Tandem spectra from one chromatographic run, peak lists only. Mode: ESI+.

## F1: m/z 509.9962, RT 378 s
134.091 / 12%; 227.199 / 100%; 228.201 / 23%; 285.879 / 14%; 293.864 / 13%; 351.190 / 12%; 352.002 / 13%; 386.473 / 14%; 464.859 / 17%; 498.494 / 33%; 499.491 / 13%; 507.502 / 66%; 507.965 / 13%; 508.006 / 23%

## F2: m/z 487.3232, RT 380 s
236.894 / 6%; 241.103 / 6%; 254.926 / 10%; 282.908 / 5%; 299.209 / 5%; 328.674 / 5%; 398.163 / 10%; 406.356 / 7%; 407.349 / 6%; 450.836 / 6%; 454.807 / 9%; 475.798 / 7%; 479.479 / 7%; 487.324 / 100%

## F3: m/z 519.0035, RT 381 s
119.086 / 20%; 161.024 / 20%; 266.999 / 21%; 275.921 / 23%; 321.121 / 27%; 372.906 / 21%; 432.165 / 21%; 464.831 / 25%; 498.491 / 36%; 498.987 / 29%; 504.780 / 21%; 507.503 / 100%; 508.507 / 25%; 517.303 / 21%

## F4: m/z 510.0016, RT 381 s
249.902 / 35%; 250.908 / 48%; 318.799 / 35%; 321.921 / 44%; 402.832 / 42%; 452.781 / 36%; 453.968 / 46%; 455.790 / 46%; 498.505 / 99%; 501.902 / 38%; 503.927 / 43%; 506.800 / 34%; 507.502 / 100%; 508.011 / 34%

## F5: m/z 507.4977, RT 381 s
89.061 / 21%; 99.116 / 23%; 102.071 / 19%; 228.221 / 19%; 321.919 / 19%; 343.034 / 19%; 352.862 / 23%; 434.180 / 22%; 463.818 / 24%; 470.820 / 29%; 480.480 / 20%; 489.495 / 26%; 498.497 / 34%; 507.500 / 100%

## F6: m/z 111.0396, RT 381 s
74.971 / 68%; 88.024 / 52%; 97.031 / 100%; 99.009 / 51%; 99.092 / 27%; 100.034 / 68%

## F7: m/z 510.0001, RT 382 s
189.044 / 23%; 269.897 / 26%; 274.881 / 22%; 317.944 / 21%; 371.888 / 20%; 405.756 / 23%; 413.907 / 26%; 423.474 / 27%; 452.926 / 22%; 472.303 / 20%; 480.485 / 23%; 498.492 / 48%; 499.505 / 39%; 507.501 / 100%

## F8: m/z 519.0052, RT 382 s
227.933 / 19%; 230.930 / 19%; 320.909 / 17%; 391.944 / 16%; 392.356 / 19%; 493.054 / 17%; 498.493 / 49%; 498.992 / 23%; 507.492 / 100%; 507.997 / 74%; 510.004 / 28%; 516.518 / 27%; 517.144 / 17%; 517.355 / 23%

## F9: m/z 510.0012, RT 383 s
236.041 / 10%; 269.916 / 11%; 380.878 / 18%; 407.680 / 13%; 454.945 / 10%; 464.881 / 10%; 480.483 / 10%; 490.996 / 9%; 498.485 / 21%; 499.504 / 13%; 506.814 / 29%; 507.503 / 100%; 508.341 / 12%; 509.997 / 12%

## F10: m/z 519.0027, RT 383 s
229.925 / 12%; 408.256 / 9%; 416.005 / 12%; 442.149 / 11%; 458.788 / 10%; 467.003 / 12%; 481.529 / 10%; 498.508 / 37%; 498.991 / 14%; 499.490 / 9%; 506.829 / 9%; 507.500 / 100%; 508.000 / 34%; 516.511 / 20%

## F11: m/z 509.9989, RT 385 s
322.689 / 17%; 386.476 / 27%; 412.283 / 16%; 446.811 / 17%; 446.882 / 15%; 451.487 / 21%; 462.845 / 20%; 484.793 / 23%; 484.829 / 15%; 490.784 / 17%; 498.493 / 35%; 498.979 / 16%; 506.809 / 15%; 507.502 / 100%

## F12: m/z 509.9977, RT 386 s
281.892 / 14%; 284.340 / 10%; 424.463 / 9%; 432.707 / 9%; 434.223 / 9%; 455.144 / 12%; 481.025 / 9%; 486.462 / 10%; 498.492 / 46%; 498.652 / 9%; 498.806 / 8%; 507.329 / 11%; 507.502 / 100%; 508.346 / 10%

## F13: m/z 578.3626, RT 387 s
89.061 / 6%; 133.083 / 6%; 199.115 / 6%; 313.822 / 5%; 387.816 / 5%; 395.328 / 6%; 422.897 / 5%; 515.316 / 5%; 530.789 / 5%; 550.767 / 5%; 575.352 / 7%; 575.891 / 13%; 576.365 / 6%; 578.365 / 100%

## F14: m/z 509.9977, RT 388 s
124.079 / 28%; 175.101 / 22%; 237.171 / 20%; 336.369 / 23%; 370.847 / 20%; 382.882 / 29%; 388.209 / 20%; 397.841 / 22%; 451.490 / 21%; 498.496 / 75%; 499.144 / 25%; 507.329 / 26%; 507.497 / 100%; 507.985 / 22%

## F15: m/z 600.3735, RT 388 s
133.083 / 31%; 215.147 / 14%; 233.067 / 15%; 424.220 / 15%; 451.274 / 15%; 496.800 / 21%; 507.329 / 17%; 521.310 / 17%; 560.765 / 20%; 590.082 / 22%; 597.351 / 14%; 597.392 / 21%; 597.864 / 25%; 600.376 / 100%

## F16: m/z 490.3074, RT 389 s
99.126 / 6%; 131.108 / 5%; 133.086 / 7%; 241.065 / 9%; 408.876 / 6%; 426.841 / 5%; 443.467 / 6%; 462.807 / 5%; 464.858 / 6%; 471.769 / 5%; 487.312 / 15%; 487.800 / 14%; 488.304 / 7%; 490.310 / 100%

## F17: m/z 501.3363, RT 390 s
87.045 / 63%; 133.088 / 100%; 188.098 / 61%; 210.116 / 49%; 251.077 / 67%; 403.990 / 61%; 426.840 / 56%; 440.265 / 53%; 452.489 / 66%; 454.265 / 52%; 455.282 / 55%; 476.291 / 78%; 482.220 / 52%; 499.298 / 76%

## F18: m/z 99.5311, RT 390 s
79.016 / 83%; 80.995 / 18%; 88.024 / 100%; 91.029 / 12%; 97.028 / 50%; 97.067 / 22%

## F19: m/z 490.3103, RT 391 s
89.059 / 5%; 133.085 / 6%; 257.245 / 3%; 277.087 / 5%; 289.159 / 4%; 353.226 / 3%; 377.825 / 2%; 420.893 / 3%; 429.856 / 3%; 444.876 / 3%; 482.791 / 3%; 487.308 / 5%; 487.807 / 11%; 490.312 / 100%

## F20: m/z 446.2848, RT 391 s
85.102 / 4%; 133.106 / 5%; 207.057 / 4%; 259.087 / 5%; 262.915 / 7%; 271.919 / 4%; 274.986 / 4%; 324.830 / 4%; 345.328 / 4%; 423.258 / 5%; 423.818 / 4%; 443.279 / 6%; 443.784 / 15%; 446.286 / 100%

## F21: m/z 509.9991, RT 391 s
85.102 / 23%; 170.119 / 23%; 173.067 / 21%; 173.099 / 21%; 233.072 / 45%; 234.857 / 25%; 277.091 / 23%; 331.973 / 22%; 343.920 / 21%; 377.223 / 22%; 432.753 / 22%; 498.989 / 32%; 501.332 / 34%; 507.499 / 100%

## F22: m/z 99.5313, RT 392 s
79.018 / 36%; 82.016 / 14%; 88.024 / 97%; 97.028 / 100%; 98.029 / 17%

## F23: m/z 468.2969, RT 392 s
213.035 / 13%; 228.057 / 11%; 239.144 / 9%; 291.904 / 11%; 362.890 / 10%; 373.214 / 14%; 384.881 / 12%; 444.226 / 11%; 446.853 / 12%; 449.859 / 12%; 457.310 / 10%; 465.285 / 26%; 465.788 / 28%; 468.295 / 100%

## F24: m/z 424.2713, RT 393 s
221.133 / 8%; 267.161 / 6%; 291.179 / 6%; 324.334 / 5%; 329.699 / 5%; 334.316 / 6%; 352.867 / 5%; 368.838 / 7%; 375.216 / 6%; 396.834 / 5%; 399.738 / 5%; 406.212 / 5%; 421.765 / 8%; 424.273 / 100%

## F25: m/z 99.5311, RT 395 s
79.020 / 29%; 80.020 / 9%; 88.023 / 100%; 88.046 / 3%; 88.076 / 4%; 97.029 / 33%

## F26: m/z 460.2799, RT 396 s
169.117 / 32%; 197.191 / 29%; 239.134 / 46%; 335.858 / 30%; 354.834 / 27%; 367.868 / 32%; 410.762 / 25%; 430.872 / 34%; 432.314 / 22%; 435.201 / 24%; 450.742 / 26%; 457.274 / 24%; 458.323 / 26%; 460.287 / 100%

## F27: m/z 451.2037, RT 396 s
184.942 / 7%; 240.991 / 8%; 294.914 / 9%; 335.178 / 8%; 351.350 / 7%; 377.813 / 6%; 383.179 / 9%; 415.178 / 8%; 416.200 / 7%; 423.510 / 6%; 433.193 / 66%; 434.191 / 23%; 435.191 / 9%; 451.201 / 100%

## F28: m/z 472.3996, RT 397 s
171.139 / 43%; 199.190 / 11%; 227.199 / 68%; 236.858 / 10%; 287.105 / 10%; 357.677 / 15%; 392.275 / 11%; 418.009 / 10%; 425.159 / 10%; 438.276 / 9%; 439.008 / 12%; 451.168 / 9%; 467.012 / 11%; 472.399 / 100%

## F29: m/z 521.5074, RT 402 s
253.106 / 28%; 313.879 / 25%; 321.933 / 24%; 454.944 / 26%; 475.973 / 26%; 486.065 / 26%; 492.791 / 24%; 498.495 / 59%; 498.997 / 37%; 507.492 / 100%; 508.003 / 33%; 516.993 / 27%; 519.001 / 25%; 519.320 / 25%

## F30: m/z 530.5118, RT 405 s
174.074 / 62%; 212.921 / 95%; 215.004 / 72%; 238.973 / 84%; 277.092 / 68%; 321.123 / 73%; 321.976 / 76%; 323.271 / 61%; 338.348 / 62%; 395.485 / 96%; 426.833 / 100%; 507.506 / 98%; 514.617 / 70%; 518.993 / 67%

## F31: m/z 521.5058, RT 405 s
95.013 / 30%; 230.927 / 29%; 294.837 / 40%; 402.196 / 27%; 427.861 / 46%; 496.240 / 27%; 498.489 / 78%; 501.794 / 28%; 503.545 / 30%; 507.497 / 100%; 509.573 / 30%; 512.284 / 40%; 518.419 / 45%; 519.346 / 30%

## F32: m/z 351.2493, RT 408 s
90.055 / 21%; 254.882 / 22%; 283.901 / 13%; 290.893 / 14%; 309.177 / 17%; 322.878 / 22%; 323.355 / 15%; 331.297 / 3%; 349.185 / 100%

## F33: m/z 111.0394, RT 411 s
74.976 / 100%; 88.023 / 87%; 97.033 / 78%; 97.991 / 74%

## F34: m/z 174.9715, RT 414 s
156.963 / 43%; 172.969 / 24%; 174.970 / 100%

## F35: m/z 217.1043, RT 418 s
175.116 / 5%; 187.013 / 4%; 200.907 / 7%; 206.971 / 13%; 212.164 / 8%; 217.106 / 100%

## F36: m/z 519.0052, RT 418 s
116.080 / 15%; 202.144 / 16%; 233.116 / 15%; 316.852 / 13%; 319.815 / 17%; 395.482 / 15%; 496.785 / 21%; 498.488 / 26%; 501.938 / 20%; 507.491 / 100%; 508.005 / 40%; 512.025 / 18%; 516.365 / 60%; 516.419 / 14%

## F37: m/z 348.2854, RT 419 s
95.089 / 41%; 147.113 / 40%; 209.129 / 32%; 229.106 / 34%; 274.894 / 27%; 279.887 / 48%; 281.135 / 42%; 303.189 / 43%; 305.135 / 35%; 320.892 / 38%; 335.205 / 29%; 337.904 / 36%; 345.042 / 53%; 348.282 / 100%

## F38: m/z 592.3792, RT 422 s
89.059 / 13%; 133.088 / 10%; 177.112 / 12%; 255.233 / 18%; 277.099 / 9%; 298.168 / 8%; 311.299 / 8%; 312.295 / 16%; 403.135 / 6%; 409.891 / 7%; 490.753 / 7%; 564.332 / 7%; 589.726 / 6%; 592.380 / 100%

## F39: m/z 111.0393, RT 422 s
79.017 / 47%; 88.022 / 86%; 109.039 / 100%

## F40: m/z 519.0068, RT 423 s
95.055 / 33%; 133.084 / 40%; 235.165 / 34%; 258.893 / 40%; 260.106 / 35%; 309.279 / 39%; 350.179 / 47%; 404.487 / 79%; 442.989 / 43%; 488.719 / 35%; 498.492 / 94%; 507.493 / 49%; 516.504 / 49%; 517.005 / 100%

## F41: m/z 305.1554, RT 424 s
156.065 / 5%; 215.836 / 1%; 232.089 / 3%; 264.031 / 1%; 268.092 / 5%; 274.177 / 4%; 303.171 / 2%; 305.156 / 100%

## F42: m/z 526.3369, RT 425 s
86.102 / 3%; 133.085 / 4%; 177.127 / 7%; 278.350 / 3%; 308.211 / 5%; 311.297 / 6%; 314.851 / 4%; 355.232 / 4%; 442.262 / 4%; 504.822 / 4%; 518.293 / 5%; 523.141 / 3%; 523.332 / 7%; 526.338 / 100%

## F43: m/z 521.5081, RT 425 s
229.924 / 44%; 247.918 / 46%; 252.961 / 44%; 314.144 / 41%; 327.197 / 44%; 350.885 / 54%; 383.348 / 42%; 388.679 / 47%; 424.468 / 41%; 498.249 / 42%; 498.495 / 100%; 503.209 / 61%; 507.494 / 56%; 508.003 / 53%

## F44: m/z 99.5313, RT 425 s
88.023 / 64%; 90.526 / 44%; 97.031 / 52%; 99.532 / 100%

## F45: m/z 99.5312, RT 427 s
79.018 / 100%; 81.876 / 7%; 88.024 / 74%; 97.028 / 48%

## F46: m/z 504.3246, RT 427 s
227.206 / 5%; 228.208 / 7%; 233.070 / 4%; 239.144 / 4%; 285.277 / 4%; 329.327 / 4%; 337.824 / 6%; 399.361 / 4%; 480.279 / 4%; 494.336 / 4%; 501.332 / 9%; 501.815 / 7%; 502.393 / 5%; 504.329 / 100%

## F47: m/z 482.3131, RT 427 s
109.112 / 5%; 188.107 / 7%; 191.070 / 7%; 282.107 / 6%; 320.876 / 5%; 330.245 / 7%; 377.906 / 5%; 420.815 / 5%; 428.492 / 5%; 474.431 / 6%; 479.303 / 15%; 479.804 / 14%; 480.268 / 5%; 482.314 / 100%

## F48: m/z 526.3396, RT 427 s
123.080 / 15%; 133.086 / 27%; 225.063 / 14%; 255.233 / 35%; 284.891 / 16%; 313.122 / 14%; 320.173 / 19%; 331.892 / 14%; 463.834 / 14%; 481.247 / 14%; 506.814 / 14%; 520.810 / 16%; 524.315 / 16%; 526.344 / 100%

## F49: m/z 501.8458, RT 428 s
133.083 / 40%; 199.171 / 88%; 235.877 / 45%; 237.885 / 46%; 255.227 / 100%; 261.130 / 49%; 340.870 / 49%; 359.865 / 56%; 384.213 / 51%; 393.864 / 41%; 453.807 / 44%; 494.347 / 41%; 499.871 / 48%; 501.842 / 42%

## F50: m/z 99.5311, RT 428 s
79.018 / 25%; 87.004 / 33%; 88.022 / 100%; 90.902 / 13%; 97.031 / 58%

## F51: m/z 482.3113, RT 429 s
133.081 / 20%; 177.112 / 43%; 255.230 / 38%; 277.092 / 15%; 278.088 / 14%; 284.853 / 18%; 311.303 / 14%; 376.859 / 15%; 412.461 / 16%; 439.292 / 25%; 450.357 / 27%; 472.329 / 20%; 479.310 / 21%; 482.312 / 100%

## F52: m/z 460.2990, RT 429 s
84.089 / 10%; 255.151 / 6%; 268.850 / 10%; 271.083 / 11%; 376.061 / 8%; 395.329 / 6%; 411.015 / 7%; 417.189 / 9%; 440.835 / 6%; 442.820 / 6%; 457.284 / 10%; 457.789 / 6%; 458.297 / 12%; 460.299 / 100%

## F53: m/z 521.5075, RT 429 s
233.906 / 43%; 262.130 / 44%; 283.178 / 43%; 350.880 / 54%; 424.487 / 44%; 472.825 / 44%; 498.492 / 61%; 507.494 / 91%; 507.943 / 42%; 508.006 / 82%; 516.508 / 65%; 518.400 / 44%; 518.828 / 40%; 519.323 / 100%

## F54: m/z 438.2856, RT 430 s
227.117 / 9%; 229.076 / 5%; 231.867 / 6%; 269.918 / 6%; 300.916 / 5%; 328.876 / 7%; 346.385 / 6%; 355.330 / 7%; 359.836 / 6%; 408.870 / 6%; 413.774 / 6%; 419.221 / 6%; 435.791 / 11%; 438.288 / 100%

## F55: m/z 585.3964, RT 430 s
271.912 / 4%; 274.109 / 3%; 276.868 / 4%; 358.889 / 3%; 371.223 / 5%; 384.831 / 4%; 401.382 / 4%; 407.884 / 4%; 460.888 / 4%; 512.753 / 5%; 515.303 / 4%; 566.784 / 4%; 583.395 / 4%; 585.398 / 100%

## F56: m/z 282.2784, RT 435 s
100.075 / 74%; 111.116 / 66%; 115.098 / 75%; 129.107 / 71%; 150.131 / 53%; 211.949 / 57%; 217.150 / 65%; 223.188 / 60%; 232.049 / 57%; 247.240 / 62%; 252.948 / 56%; 263.912 / 90%; 265.260 / 100%; 272.919 / 68%

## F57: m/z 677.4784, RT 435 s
129.097 / 1%; 277.093 / 1%; 300.901 / 1%; 330.301 / 1%; 417.321 / 1%; 433.255 / 1%; 443.275 / 1%; 483.533 / 1%; 507.511 / 1%; 639.542 / 2%; 663.201 / 2%; 663.385 / 2%; 664.239 / 1%; 677.480 / 100%

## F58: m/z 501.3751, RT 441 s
165.095 / 14%; 181.073 / 10%; 256.010 / 15%; 278.176 / 10%; 279.909 / 10%; 311.884 / 12%; 350.847 / 11%; 379.289 / 11%; 424.836 / 13%; 474.926 / 11%; 494.285 / 10%; 498.519 / 18%; 499.266 / 11%; 501.370 / 100%

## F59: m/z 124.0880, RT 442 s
123.119 / 24%; 124.038 / 26%; 124.089 / 100%

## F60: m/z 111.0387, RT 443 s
74.974 / 100%; 88.023 / 77%

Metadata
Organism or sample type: Homo sapiens
Mass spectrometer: maXis
Method: C18 reverse phase, ESI positive, maXis
Clinical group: healthy
Extract: ethanol-water 1:1
Material: facial skin swab
Title: Shiseido skin samples
